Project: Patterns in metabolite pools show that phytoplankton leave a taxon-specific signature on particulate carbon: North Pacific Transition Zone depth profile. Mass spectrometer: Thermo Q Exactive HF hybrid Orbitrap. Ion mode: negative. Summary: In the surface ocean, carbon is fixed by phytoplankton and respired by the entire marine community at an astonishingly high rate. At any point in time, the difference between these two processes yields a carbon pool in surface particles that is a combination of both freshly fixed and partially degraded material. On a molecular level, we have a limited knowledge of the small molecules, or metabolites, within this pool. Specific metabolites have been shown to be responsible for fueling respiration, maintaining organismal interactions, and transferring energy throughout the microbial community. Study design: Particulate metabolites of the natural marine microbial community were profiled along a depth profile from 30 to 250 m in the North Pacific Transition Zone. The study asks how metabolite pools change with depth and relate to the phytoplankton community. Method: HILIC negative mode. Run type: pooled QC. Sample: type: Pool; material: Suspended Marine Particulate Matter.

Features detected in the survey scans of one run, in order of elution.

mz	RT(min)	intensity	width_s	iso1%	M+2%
130.930	5.84	1.4e5	25	-	-
256.086	5.86	1.8e5	11	-	-
302.035	5.86	7.7e4	8	-	-
60.957	5.87	2.9e5	8	-	-
124.051	5.87	1.4e5	16	-	-
119.034	5.89	8.3e4	9	-	-
61.036	5.90	3.3e5	56	-	-
336.328	5.90	8.4e4	7	-	-
96.976	5.92	8.4e4	10	-	-
60.975	5.93	1.9e5	9	-	-
377.984	5.93	1.3e5	8	-	-
78.918	5.96	1.4e5	34	-	-
117.018	5.96	1.2e5	13	-	-
112.985	5.96	9.9e4	6	-	-
164.071	5.99	2.8e5	31	-	-
157.050	5.99	1.4e5	47	-	-
123.055	6.01	2.4e5	11	-	-
148.051	6.01	2.1e5	5	-	-
81.045	6.01	1.9e5	18	-	-
121.051	6.01	1.7e5	6	-	-
82.040	6.02	4.6e5	5	-	-
60.957	6.02	3.7e5	33	-	-
145.051	6.02	3.1e5	6	-	-
132.056	6.02	3.1e5	9	-	-
61.002	6.02	3.1e5	16	-	-
61.010	6.02	1.6e5	13	-	-
136.051	6.02	1.5e5	5	-	-
100.039	6.02	1.4e5	19	-	-
79.956	6.02	1.2e5	12	-	-
72.992	6.04	1.4e5	10	-	-
61.004	6.05	2.3e5	6	-	-
227.563	6.05	2.1e5	25	-	-
160.911	6.07	1.2e5	12	-	-
88.003	6.08	1.7e5	19	-	-
188.939	6.12	1.0e5	15	-	-
173.045	6.12	9.8e4	12	-	-
137.940	6.16	1.4e5	5	-	-
167.053	6.18	1.1e5	8	-	-
61.027	6.19	3.7e5	20	-	-
114.019	6.19	7.6e4	9	-	-
60.980	6.21	2.8e5	21	-	-
158.008	6.21	8.4e4	8	-	-
129.055	6.22	2.0e5	39	-	-
130.930	6.22	9.9e4	12	-	-
61.003	6.24	2.1e5	6	-	-
143.071	6.24	9.9e4	10	-	-
61.004	6.25	1.6e5	9	-	-
117.018	6.25	1.3e5	11	-	-
122.967	6.25	1.3e5	10	-	-
60.974	6.28	2.0e5	33	-	-
72.992	6.28	1.5e5	13	-	-
151.039	6.28	1.1e5	7	-	-
137.035	6.28	8.4e4	5	-	-
78.918	6.31	1.6e5	31	-	-
64.000	6.35	1.6e5	15	-	-
157.050	6.36	1.9e5	31	-	-
377.143	6.36	1.4e5	55	-	-
100.039	6.38	1.3e5	14	-	-
227.560	6.41	2.2e5	20	-	-
173.045	6.41	1.1e5	11	-	-
137.940	6.44	1.4e5	21	-	-
117.018	6.45	1.6e5	16	-	-
171.066	6.45	1.4e5	24	-	-
226.054	6.45	1.3e5	9	-	-
109.040	6.47	3.9e5	8	-	-
92.024	6.47	1.4e5	9	-	-
60.948	6.48	4.2e5	36	-	-
227.565	6.48	2.2e5	26	-	-
61.010	6.48	2.0e5	7	-	-
249.970	6.48	1.3e5	7	-	-
160.911	6.50	1.2e5	31	-	-
61.009	6.52	2.2e5	36	-	-
100.960	6.53	2.1e5	58	-	-
166.957	6.53	1.4e5	15	-	-
61.018	6.55	3.7e5	10	-	-
60.974	6.55	1.9e5	13	-	-
81.045	6.55	1.1e5	10	-	-
227.562	6.56	2.2e5	15	-	-
102.055	6.58	1.7e5	42	-	-
157.015	6.61	1.9e5	40	-	-
199.170	6.61	9.6e4	8	-	-
132.056	6.62	4.6e5	4	-	-
145.051	6.62	1.7e5	10	-	-
120.056	6.62	1.4e5	10	-	-
135.030	6.62	1.2e5	18	-	-
143.034	6.65	2.0e5	43	-	-
72.992	6.65	1.2e5	9	-	-
166.957	6.67	1.0e5	12	-	-
213.073	6.68	9.6e4	9	-	-
148.051	6.68	8.6e4	7	-	-
88.003	6.70	1.5e5	14	-	-
167.053	6.71	1.2e5	10	-	-
129.055	6.73	1.4e5	12	-	-
284.268	6.74	1.7e5	27	-	-
160.911	6.74	1.2e5	8	-	-
60.979	6.76	2.2e5	21	-	-
96.976	6.76	8.4e4	10	-	-
76.969	6.77	2.3e5	57	-	-
61.018	6.80	3.4e5	7	-	-
227.563	6.80	2.3e5	33	-	-
82.960	6.82	9.8e4	13	-	-
171.066	6.85	1.1e5	10	-	-
238.109	6.89	1.7e5	112	-	-
132.867	6.89	1.3e5	7	-	-
338.910	6.89	1.1e5	10	-	-
129.055	6.91	1.7e5	27	-	-
154.087	6.91	1.4e5	19	-	-
91.039	6.91	1.3e5	54	-	-
162.960	6.91	1.3e5	35	-	-
284.268	6.94	8.6e4	11	-	-
157.015	6.95	1.9e5	21	-	-
272.019	6.95	1.6e5	38	-	-
61.998	6.98	2.0e5	7	-	-
61.009	6.98	1.9e5	32	-	-
61.004	7.00	2.3e5	19	-	-
302.037	7.00	8.3e4	6	-	-
117.018	7.04	1.3e5	53	-	-
238.128	7.06	1.1e5	9	-	-
562.876	7.06	9.7e4	6	-	-
152.002	7.06	8.9e4	8	-	-
88.003	7.07	1.4e5	38	-	-
122.967	7.09	1.2e5	8	-	-
145.051	7.09	1.1e5	15	-	-
355.099	7.09	1.0e5	9	-	-
60.957	7.12	2.7e5	14	-	-
125.899	7.13	3.5e5	16	-	-
61.027	7.15	3.4e5	20	-	-
61.036	7.16	3.2e5	21	-	-
91.039	7.16	1.6e5	29	-	-
68.013	7.18	1.5e5	8	-	-
164.035	7.18	1.3e5	13	-	-
239.140	7.19	2.2e5	95	-	-
110.024	7.19	9.1e4	5	-	-
132.056	7.21	4.2e5	11	-	-
61.009	7.21	1.8e5	25	-	-
137.035	7.21	1.1e5	10	-	-
171.066	7.22	1.8e5	26	-	-
194.868	7.22	1.4e5	14	-	-
60.974	7.25	1.8e5	8	-	-
61.011	7.25	1.5e5	8	-	-
213.073	7.25	1.2e5	27	-	-
227.202	7.25	8.3e4	7	-	-
158.008	7.27	1.2e5	37	-	-
249.971	7.27	1.2e5	20	-	-
120.056	7.28	1.9e5	20	-	-
81.045	7.28	1.3e5	8	-	-
71.013	7.28	1.1e5	8	-	-
79.956	7.30	1.3e5	10	-	-
82.029	7.31	1.9e5	37	-	-
110.035	7.31	1.4e5	7	-	-
96.008	7.31	8.2e4	9	-	-
124.051	7.33	2.0e5	24	-	-
60.974	7.33	1.4e5	21	-	-
143.071	7.33	1.2e5	8	-	-
132.867	7.34	8.7e4	6	-	-
100.039	7.36	1.5e5	33	-	-
132.056	7.39	3.8e5	4	-	-
148.051	7.39	1.3e5	16	-	-
169.098	7.42	3.6e5	49	-	-
284.268	7.42	1.2e5	13	-	-
116.071	7.43	4.4e5	15	-	-
111.019	7.43	1.1e5	8	-	-
560.877	7.45	2.2e5	40	-	-
123.055	7.45	1.3e5	5	-	-
173.045	7.45	1.2e5	5	-	-
562.875	7.45	1.1e5	5	-	-
256.086	7.49	2.9e5	53	-	-
87.019	7.49	8.0e4	9	-	-
102.055	7.54	2.1e5	15	-	-
123.056	7.55	2.0e5	8	-	-
120.056	7.55	9.4e4	13	-	-
129.055	7.57	1.5e5	31	-	-
138.019	7.57	1.4e5	10	-	-
100.039	7.57	1.2e5	12	-	-
61.009	7.58	2.0e5	11	-	-
72.992	7.58	1.8e5	30	-	-
167.053	7.58	1.2e5	17	-	-
119.034	7.60	1.2e5	6	-	-
61.003	7.62	4.2e5	8	-	-
61.036	7.62	2.8e5	11	-	-
196.867	7.62	1.6e5	53	-	-
302.035	7.62	1.2e5	13	-	-
140.965	7.62	8.7e4	5	-	-
214.833	7.63	3.6e5	89	-	-
126.997	7.63	2.7e5	5	-	-
154.087	7.63	8.9e4	14	-	-
205.832	7.65	8.5e4	7	-	-
256.237	7.66	1.3e5	13	-	-
101.023	7.68	1.8e5	88	-	-
336.080	7.68	1.4e5	4	-	-
112.985	7.69	1.2e5	8	-	-
79.956	7.71	2.3e5	13	-	-
119.034	7.72	9.6e4	7	-	-
216.831	7.75	1.8e5	28	-	-
81.045	7.75	1.5e5	13	-	-
151.062	7.75	1.5e5	19	-	-
61.009	7.77	2.0e5	16	-	-
132.867	7.77	1.0e5	4	-	-
143.034	7.78	1.5e5	21	-	-
105.935	7.80	3.9e5	73	-	-
212.835	7.80	3.2e5	16	-	-
227.558	7.80	1.8e5	6	-	-
129.091	7.80	1.8e5	59	-	-
127.896	7.80	1.7e5	51	-	-
61.010	7.81	2.2e5	6	-	-
60.957	7.86	3.8e5	21	-	-
117.018	7.86	1.4e5	13	-	-
91.039	7.86	1.3e5	26	-	-
112.998	7.86	1.2e5	27	-	-
381.204	7.86	1.2e5	7	-	-
139.016	7.87	3.0e5	11	-	-
95.979	7.87	1.8e5	174	-	-
140.965	7.87	1.1e5	15	-	-
61.027	7.89	3.7e5	21	-	-
145.051	7.89	1.6e5	10	-	-
110.035	7.89	1.3e5	10	-	-
92.024	7.90	1.8e5	21	-	-
107.933	7.90	1.8e5	78	-	-
267.074	7.90	1.2e5	9	-	-
336.080	7.92	8.4e4	6	-	-
123.055	7.93	2.1e5	11	-	-
227.560	7.93	2.1e5	30	-	-
132.867	7.95	1.0e5	24	-	-
60.948	7.96	4.3e5	35	-	-
72.008	7.98	1.1e5	7	-	-
136.040	7.99	3.7e5	10	-	-
82.029	7.99	1.8e5	32	-	-
238.109	7.99	1.1e5	14	-	-
130.040	7.99	1.1e5	12	-	-
143.071	7.99	1.0e5	4	-	-
106.980	8.02	1.9e5	7	-	-
88.003	8.02	1.7e5	24	-	-
226.054	8.02	8.7e4	8	-	-
82.960	8.04	1.2e5	7	-	-
125.994	8.05	1.9e5	14	-	-
203.083	8.05	1.2e5	14	-	-
125.899	8.07	3.8e5	28	-	-
346.873	8.07	3.7e5	10	-	-
194.868	8.07	1.9e5	57	-	-
144.975	8.07	1.5e5	40	-	-
158.008	8.07	1.1e5	6	-	-
61.004	8.08	2.0e5	5	-	-
126.997	8.10	2.2e5	15	-	-
239.140	8.10	1.9e5	40	-	-
184.007	8.10	7.5e4	8	-	-
61.027	8.13	3.3e5	19	-	-
103.998	8.13	1.1e5	33	-	-
76.990	8.14	1.3e5	10	-	-
112.998	8.16	1.6e5	14	-	-
213.073	8.18	1.2e5	5	-	-
132.056	8.19	4.7e5	9	-	-
145.051	8.19	3.5e5	8	-	-
157.051	8.19	2.9e5	13	-	-
120.056	8.19	2.6e5	6	-	-
171.066	8.19	1.5e5	8	-	-
187.061	8.21	1.0e5	6	-	-
121.051	8.22	1.4e5	11	-	-
100.039	8.22	1.2e5	8	-	-
143.071	8.22	1.1e5	13	-	-
61.002	8.24	4.0e5	15	-	-
82.040	8.24	3.0e5	19	-	-
92.024	8.24	2.4e5	14	-	-
250.037	8.24	1.7e5	27	-	-
95.024	8.24	1.6e5	5	-	-
136.051	8.24	1.3e5	5	-	-
140.965	8.24	1.2e5	16	-	-
170.996	8.25	4.3e5	55	-	-
107.043	8.25	1.0e5	8	-	-
96.911	8.25	8.5e4	7	-	-
143.034	8.27	1.1e5	22	-	-
114.019	8.28	1.2e5	21	-	-
227.202	8.28	8.5e4	13	-	-
81.045	8.30	1.4e5	17	-	-
238.109	8.30	9.5e4	5	-	-
302.037	8.30	7.9e4	5	-	-
84.008	8.31	3.7e5	145	-	-
60.974	8.31	2.2e5	18	-	-
157.015	8.31	2.1e5	37	-	-
173.045	8.33	1.3e5	5	-	-
64.000	8.33	1.3e5	6	-	-
164.035	8.33	1.1e5	17	-	-
100.039	8.34	1.6e5	12	-	-
148.051	8.34	1.6e5	5	-	-
136.051	8.34	1.6e5	5	-	-
112.998	8.34	1.5e5	8	-	-
110.035	8.34	1.1e5	6	-	-
213.073	8.34	1.1e5	14	-	-
348.870	8.37	2.9e5	19	-	-
76.990	8.37	1.5e5	11	-	-
61.027	8.40	3.2e5	30	-	-
155.001	8.42	3.2e5	40	-	-
428.838	8.42	1.9e5	57	-	-
216.831	8.42	1.9e5	14	-	-
61.005	8.42	1.6e5	17	-	-
117.018	8.43	1.2e5	32	-	-
125.899	8.45	4.5e5	15	-	-
129.055	8.45	1.4e5	37	-	-
112.985	8.46	1.3e5	18	-	-
227.562	8.48	2.2e5	12	-	-
60.957	8.49	3.8e5	59	-	-
135.944	8.49	2.9e5	73	-	-
140.071	8.49	1.3e5	22	-	-
137.035	8.49	1.2e5	17	-	-
134.035	8.49	1.2e5	9	-	-
60.975	8.51	1.8e5	31	-	-
81.045	8.51	1.4e5	9	-	-
92.024	8.51	1.3e5	10	-	-
171.066	8.51	1.1e5	13	-	-
159.067	8.51	1.1e5	10	-	-
268.740	8.52	1.1e5	9	-	-
268.072	8.54	1.9e5	32	-	-
61.010	8.54	1.8e5	4	-	-
88.003	8.54	1.4e5	19	-	-
205.867	8.55	1.3e5	12	-	-
61.036	8.58	3.2e5	11	-	-
95.979	8.58	1.3e5	10	-	-
91.039	8.58	8.9e4	7	-	-
61.027	8.61	3.8e5	24	-	-
266.741	8.61	1.3e5	13	-	-
76.990	8.64	1.7e5	11	-	-
116.071	8.64	1.5e5	22	-	-
260.781	8.69	2.8e5	15	-	-
256.785	8.70	3.2e5	14	-	-
311.698	8.70	1.9e5	6	-	-
98.024	8.72	1.9e5	61	-	-
92.024	8.73	1.8e5	5	-	-
82.029	8.73	1.6e5	10	-	-
227.558	8.75	2.2e5	8	-	-
60.974	8.75	2.2e5	25	-	-
61.998	8.75	2.0e5	9	-	-
61.009	8.76	1.7e5	15	-	-
61.011	8.76	1.4e5	5	-	-
123.055	8.78	1.6e5	24	-	-
139.016	8.79	1.2e5	14	-	-
221.896	8.84	2.4e5	37	-	-
171.139	8.84	1.5e5	31	-	-
157.051	8.84	1.3e5	5	-	-
91.029	8.85	3.8e5	7	-	-
86.024	8.85	2.6e5	5	-	-
68.013	8.85	2.6e5	10	-	-
136.051	8.85	2.5e5	5	-	-
105.045	8.85	2.0e5	11	-	-
120.056	8.85	1.8e5	11	-	-
124.051	8.85	1.8e5	8	-	-
143.920	8.85	1.6e5	35	-	-
292.005	8.87	3.2e5	34	-	-
101.035	8.87	1.7e5	58	-	-
75.994	8.87	1.3e5	17	-	-
256.086	8.88	3.5e5	82	-	-
61.027	8.88	3.4e5	7	-	-
227.561	8.90	2.6e5	38	-	-
88.003	8.90	1.5e5	55	-	-
129.091	8.91	1.5e5	20	-	-
80.902	8.93	1.4e5	7	-	-
100.039	8.95	1.2e5	7	-	-
158.844	8.96	2.2e5	35	-	-
160.842	8.98	4.5e5	35	-	-
226.761	8.98	4.0e5	28	-	-
141.922	8.98	1.8e5	30	-	-
177.869	8.98	1.6e5	20	-	-
76.969	8.98	1.5e5	13	-	-
112.985	8.98	1.4e5	27	-	-
162.840	8.99	2.2e5	16	-	-
61.002	9.01	3.9e5	9	-	-
101.023	9.01	2.1e5	97	-	-
152.995	9.01	2.1e5	11	-	-
268.732	9.02	1.3e5	7	-	-
129.055	9.02	1.3e5	5	-	-
290.007	9.04	3.4e5	37	-	-
307.678	9.05	3.8e5	46	-	-
60.957	9.05	2.7e5	5	-	-
153.066	9.05	1.3e5	12	-	-
263.740	9.10	2.5e5	29	-	-
61.036	9.11	2.9e5	33	-	-
144.921	9.13	1.5e5	8	-	-
298.687	9.14	1.6e5	33	-	-
302.034	9.14	1.0e5	14	-	-
112.998	9.16	1.8e5	126	-	-
81.045	9.16	1.7e5	29	-	-
117.018	9.16	1.4e5	13	-	-
114.055	9.17	1.3e5	17	-	-
296.689	9.19	1.8e5	34	-	-
95.979	9.19	1.0e5	19	-	-
394.818	9.22	3.4e5	17	-	-
157.015	9.22	1.9e5	8	-	-
61.009	9.22	1.7e5	39	-	-
103.998	9.22	1.3e5	51	-	-
116.906	9.22	1.1e5	8	-	-
304.681	9.22	1.0e5	13	-	-
313.696	9.23	2.0e5	14	-	-
80.011	9.23	1.4e5	22	-	-
94.913	9.25	2.6e5	23	-	-
82.040	9.25	2.5e5	13	-	-
61.998	9.25	2.4e5	16	-	-
102.988	9.25	1.6e5	39	-	-
136.051	9.25	1.5e5	9	-	-
129.055	9.25	1.3e5	22	-	-
114.019	9.25	1.1e5	15	-	-
91.029	9.26	3.5e5	13	-	-
96.911	9.26	2.1e5	38	-	-
